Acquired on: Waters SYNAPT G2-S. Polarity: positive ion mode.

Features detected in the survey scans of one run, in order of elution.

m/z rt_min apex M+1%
369.3515 16.02 1.1e3 -
509.4528 16.02 1.0e3 -
179.0346 16.02 9.0e2 -
209.0291 16.02 7.9e2 -
313.2728 16.02 7.4e2 -
824.7667 16.08 8.6e3 41
551.5002 16.08 5.8e3 38
207.0322 16.08 5.6e3 -
838.7808 16.08 4.3e3 38
565.5167 16.08 2.4e3 43
579.5308 16.08 1.9e3 -
848.7534 16.08 1.8e3 -
668.6187 16.08 1.5e3 46
829.7246 16.08 1.5e3 53
237.0786 16.08 1.3e3 -
787.5854 16.08 7.8e2 -
723.6157 16.08 7.8e2 -
418.0329 16.08 6.9e2 -
210.9917 16.08 6.0e2 -
843.7345 16.16 1.0e3 59
605.5458 16.16 1.0e3 -
291.9940 16.16 9.9e2 -
797.7552 16.16 8.1e2 -
120.9822 16.16 6.9e2 -
668.6137 16.22 1.7e3 42
445.1177 16.22 1.2e3 -
696.6463 16.22 1.1e3 47
221.1364 16.22 7.0e2 -
759.6584 16.22 5.5e2 -
363.3103 16.22 5.1e2 -
786.5889 16.30 8.5e2 -
580.5347 16.30 8.1e2 -
765.6693 16.30 6.9e2 -
147.0655 16.30 5.6e2 -
502.3733 16.30 3.3e2 -
150.1126 16.36 1.2e3 -
519.1362 16.36 1.1e3 -
794.7088 16.36 6.8e2 -
331.2079 16.36 6.3e2 -
457.2705 16.36 6.1e2 -
437.3135 16.36 5.9e2 -
827.6315 16.36 5.2e2 -
522.5954 16.42 2.0e3 -
817.6762 16.42 1.6e3 -
209.0116 16.42 1.4e3 -
689.1890 16.42 1.3e3 -
226.1436 16.42 7.1e2 -
195.1147 16.42 6.1e2 -
697.6480 16.42 4.6e2 -
306.2171 16.42 4.5e2 -
551.6295 16.50 4.8e3 -
848.7747 16.50 9.1e2 -
607.3881 16.50 9.1e2 -
309.1882 16.50 9.1e2 -
186.1851 16.50 8.7e2 -
752.2450 16.50 8.0e2 -
225.1957 16.50 7.0e2 -
429.2396 16.50 6.7e2 -
763.5505 16.50 6.1e2 -
765.5484 16.50 5.1e2 -
740.4624 16.50 3.6e2 -
307.2013 16.56 1.0e3 -
308.0249 16.56 9.1e2 -
745.5502 16.56 7.1e2 -
256.2624 16.56 6.4e2 -
401.9844 16.56 5.4e2 -
666.6386 16.56 4.1e2 -
764.2064 16.64 1.0e3 92
759.5604 16.64 9.9e2 -
268.9807 16.64 8.7e2 -
615.1786 16.64 7.0e2 -
788.5954 16.64 6.6e2 -
365.2768 16.64 6.4e2 -
325.2103 16.64 5.6e2 -
376.2566 16.64 4.8e2 -
223.1437 16.64 3.9e2 -
613.1800 16.70 4.8e3 -
845.6893 16.70 2.3e3 -
817.6569 16.70 1.9e3 46
523.4740 16.70 9.5e2 -
552.6306 16.70 9.2e2 -
844.6952 16.70 7.9e2 -
732.5422 16.70 6.9e2 -
731.5244 16.70 6.5e2 -
235.1811 16.70 5.8e2 -
311.2674 16.70 5.1e2 -
774.5951 16.70 4.1e2 -
688.1972 16.78 5.9e3 -
149.0235 16.78 1.8e3 -
814.6363 16.78 6.1e2 -
793.6979 16.78 5.8e2 -
248.0580 16.78 5.7e2 -
773.5773 16.78 5.6e2 -
162.0915 16.78 4.4e2 -
750.5233 16.84 1.1e3 62
808.7385 16.84 7.8e2 -
837.6079 16.84 7.2e2 -
836.7578 16.84 6.9e2 -
840.6253 16.84 6.5e2 -
819.6671 16.84 6.1e2 -
711.2039 16.84 5.1e2 -
256.2653 16.84 5.0e2 -
614.4824 16.84 4.8e2 -
223.1806 16.84 4.4e2 -
720.5185 16.84 3.9e2 -
641.5908 16.84 3.9e2 -
614.1776 16.90 2.0e3 -
829.6678 16.90 1.7e3 -
608.3835 16.90 1.1e3 -
690.1996 16.90 8.6e2 -
509.4513 16.90 6.9e2 -
644.4912 16.90 6.9e2 -
236.1637 16.90 6.1e2 -
668.6238 16.90 5.9e2 -
524.4708 16.90 5.8e2 -
578.1253 16.90 4.5e2 -
223.0833 16.90 3.9e2 -
308.1849 16.98 3.5e3 -
817.6625 16.98 1.6e3 -
354.2846 16.98 8.2e2 -
252.1953 16.98 6.8e2 -
103.0755 16.98 6.7e2 -
835.7540 16.98 6.1e2 -
794.7263 16.98 5.0e2 -
327.2005 17.04 1.9e3 -
786.5979 17.04 1.3e3 -
600.4638 17.04 8.7e2 -
459.2780 17.04 8.4e2 -
836.5958 17.04 6.3e2 -
608.3964 17.04 6.0e2 -
196.1698 17.04 5.4e2 -
202.1797 17.04 5.3e2 -
815.6340 17.12 1.1e3 -
556.4394 17.12 8.7e2 -
476.3108 17.12 7.5e2 -
520.1372 17.12 7.1e2 -
439.1996 17.12 7.0e2 -
753.2363 17.12 5.0e2 -
628.4977 17.12 4.4e2 -
459.4770 17.18 1.2e3 -
759.5719 17.18 6.7e2 -
538.4886 17.18 5.0e2 -
806.7210 17.18 4.9e2 -
359.0632 17.18 4.4e2 -
787.6031 17.26 1.7e3 -
710.2013 17.26 1.2e3 -
539.1621 17.26 9.9e2 -
372.0641 17.26 8.1e2 -
794.7130 17.26 8.0e2 -
281.1841 17.26 7.6e2 -
290.1763 17.26 7.1e2 -
371.3262 17.26 7.1e2 -
759.5545 17.26 6.8e2 -
693.1817 17.32 8.0e2 -
175.1327 17.32 7.0e2 -
836.7730 17.32 6.9e2 -
207.1490 17.32 6.3e2 -
220.1694 17.32 5.5e2 -
315.1790 17.32 4.8e2 -
833.6783 17.32 4.8e2 -
239.1491 17.38 9.0e2 -
693.1748 17.38 8.7e2 -
184.1693 17.38 8.4e2 -
400.9803 17.38 8.0e2 -
432.0852 17.38 7.7e2 -
181.1336 17.38 7.3e2 -
843.6585 17.38 6.7e2 -
225.1974 17.38 5.7e2 -
690.1894 17.38 4.7e2 -
401.2385 17.38 4.7e2 -
119.0864 17.38 4.3e2 -
282.2064 17.38 4.1e2 -
510.3087 17.38 3.7e2 -
296.2942 17.46 1.8e3 -
311.2034 17.46 1.1e3 -
224.1278 17.46 9.2e2 -
224.1645 17.46 9.1e2 -
331.2102 17.46 8.0e2 -
665.4580 17.46 7.2e2 -
298.3457 17.46 6.8e2 -
369.4251 17.46 5.6e2 -
765.2147 17.46 5.3e2 -
846.6835 17.46 4.6e2 -
445.2623 17.46 4.2e2 -
133.0860 17.52 2.0e3 -
297.2172 17.52 1.1e3 -
810.7492 17.52 9.8e2 -
226.1429 17.52 9.1e2 -
459.2812 17.52 8.7e2 -
764.5409 17.52 8.7e2 57
841.6500 17.52 7.4e2 -
540.4436 17.52 5.8e2 -
267.2064 17.52 5.5e2 -
250.1811 17.52 4.8e2 -
247.1779 17.52 4.2e2 -
828.6530 17.52 4.1e2 -
227.2002 17.60 9.4e2 -
512.4158 17.60 7.7e2 -
363.3084 17.60 7.5e2 -
731.1225 17.60 5.0e2 -
